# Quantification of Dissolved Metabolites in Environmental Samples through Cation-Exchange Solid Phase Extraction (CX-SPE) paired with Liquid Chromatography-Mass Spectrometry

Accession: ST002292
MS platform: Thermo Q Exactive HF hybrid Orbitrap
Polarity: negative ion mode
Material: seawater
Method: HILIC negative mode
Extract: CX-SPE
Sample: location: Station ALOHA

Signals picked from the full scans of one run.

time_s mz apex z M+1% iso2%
734 116.928 5.0e5 - - -
737 61.001 3.9e5 - - -
744 80.964 6.7e5 - - -
760 131.035 5.5e5 - - -
760 130.040 4.1e5 - - -
761 353.150 4.1e6 - - -
761 352.146 5.2e5 - - -
761 389.127 4.0e5 - - -
762 61.987 1.8e6 - - -
762 147.029 5.4e5 1 9 -
767 121.043 8.0e6 1 4 1
767 77.053 5.6e5 - - -
767 117.018 5.3e5 1 6 -
768 171.015 7.0e5 1 4 -
771 96.976 6.0e5 - - -
772 100.985 5.9e5 - - -
798 103.003 6.2e5 - - -
801 100.985 6.2e5 - - -
807 165.019 1.1e6 1 9 -
807 96.959 4.9e5 - - -
809 162.959 5.3e5 - - -
814 133.013 2.8e6 1 4 1
820 228.932 5.3e5 - - -
824 96.976 4.8e5 - - -
830 91.029 6.1e5 - - -
840 91.029 8.5e5 - - -
840 122.035 4.0e5 1 6 -
844 65.013 6.9e5 - - -
844 92.024 4.7e5 - - -
846 100.985 5.8e5 - - -
862 61.987 1.6e6 - - -
864 222.968 6.9e5 1 10 -
864 424.963 4.1e5 1 17 -
864 374.952 4.1e5 1 17 16
865 200.986 3.8e7 1 7 4
865 99.988 7.6e6 1 1 -
865 155.988 3.3e6 - - -
866 100.490 6.2e5 - - -
882 288.950 4.3e5 1 14 8
888 88.987 7.2e6 - - -
892 138.970 1.2e7 1 2 4
893 61.001 6.1e5 - - -
894 92.024 4.9e5 - - -
894 105.045 4.1e5 - - -
894 122.035 3.8e5 - - -
895 79.956 1.3e6 - - -
896 96.959 1.5e8 1 0 4
896 194.927 2.5e7 - - -
896 118.941 3.9e6 - - -
896 216.909 1.8e6 - - -
896 97.958 1.3e6 - - -
896 195.927 4.2e5 - - -
896 196.931 4.0e5 - - -
897 196.923 2.1e6 - - -
899 61.996 5.4e5 - - -
900 61.987 1.4e6 - - -
901 174.937 1.3e6 - - -
901 230.997 4.3e5 - - -
902 216.981 1.3e6 1 8 7
902 252.915 8.5e5 - - -
902 61.001 4.4e5 - - -
912 154.947 4.4e5 - - -
913 172.957 1.1e6 - - -
913 200.986 4.6e5 - - -
916 61.987 1.3e6 - - -
916 122.035 4.4e5 - - -
918 100.985 5.6e5 - - -
928 200.986 4.7e5 - - -
934 61.987 1.4e6 - - -
934 122.035 4.4e5 1 8 -
935 100.985 6.1e5 - - -
960 92.024 6.4e5 - - -
960 120.056 6.0e5 - - -
960 105.045 5.7e5 - - -
960 122.035 5.6e5 - - -
960 134.035 5.0e5 - - -
960 123.055 4.2e5 - - -
968 96.976 3.8e5 - - -
980 61.987 1.2e6 - - -
980 80.964 6.6e5 - - -
981 194.906 7.0e5 - - -
982 116.928 1.5e6 - - -
982 95.979 5.1e5 - - -
993 61.987 1.3e6 - - -
1002 122.035 4.4e5 - - -
1008 61.987 1.2e6 - - -
1008 61.001 3.8e5 - - -
1009 135.944 9.4e5 - - -
1028 122.035 4.5e5 - - -
1028 118.040 4.4e5 - - -
1034 100.985 5.9e5 - - -
1035 61.987 1.4e6 - - -
1036 122.035 3.9e5 - - -
1048 122.035 4.8e5 1 7 -
1066 68.013 7.1e5 - - -
1066 82.029 5.5e5 - - -
1067 122.035 5.9e5 - - -
1076 61.987 1.1e6 - - -
1081 122.035 4.6e5 - - -
1086 61.987 1.2e6 - - -
1086 120.056 5.9e5 - - -
1086 122.035 5.5e5 - - -
1102 61.987 1.0e6 - - -
1107 122.035 5.4e5 - - -
1107 66.009 4.1e5 - - -
1119 122.035 4.6e5 - - -
1128 61.987 1.2e6 - - -
1137 122.035 5.3e5 - - -
1162 122.035 6.6e5 - - -
1163 80.964 6.8e5 - - -
1163 120.056 6.8e5 - - -
1164 92.024 6.2e5 - - -
1164 118.040 4.7e5 1 6 -
1166 61.987 1.4e6 - - -
1173 135.944 4.7e5 - - -
1188 204.989 5.4e5 - - -
1190 122.035 6.6e5 - - -
1192 95.979 4.8e5 - - -
1209 106.040 8.0e6 1 5 -
1209 107.035 2.9e6 - - -
1209 109.040 2.8e6 1 5 1
1209 132.056 1.5e6 - - -
1209 91.029 1.5e6 1 6 -
1209 92.024 9.2e5 - - -
1209 122.035 8.9e5 1 7 -
1209 163.062 7.8e5 1 9 -
1209 120.056 7.3e5 1 8 6
1209 82.029 6.7e5 1 4 15
1209 150.067 5.1e5 - - -
1209 175.062 4.9e5 1 10 -
1209 159.067 4.9e5 1 8 -
1209 123.055 4.7e5 - - -
1209 162.067 3.8e5 - - -
1210 61.987 1.1e6 - - -
1210 105.045 6.6e5 - - -
1210 130.040 5.7e5 1 10 9
1210 90.009 4.6e5 - - -
1210 171.067 4.3e5 - - -
1220 61.987 1.1e6 - - -
1231 61.987 1.1e6 - - -
1239 61.987 1.1e6 - - -
1239 100.985 6.7e5 - - -
1252 61.987 1.0e6 - - -
1254 131.035 7.1e5 - - -
1257 61.987 1.3e6 - - -
1262 82.029 5.1e5 - - -
1265 80.964 6.1e5 - - -
1265 81.045 5.6e5 - - -
1266 118.040 5.2e5 - - -
1267 95.979 4.6e5 - - -
1276 61.987 1.1e6 - - -
1277 118.040 4.6e5 - - -
1283 135.944 6.5e5 - - -
1284 83.024 2.7e6 - - -
1284 82.029 6.5e5 - - -
1285 228.932 5.9e5 - - -
1285 110.035 4.9e5 - - -
1289 162.959 5.9e5 - - -
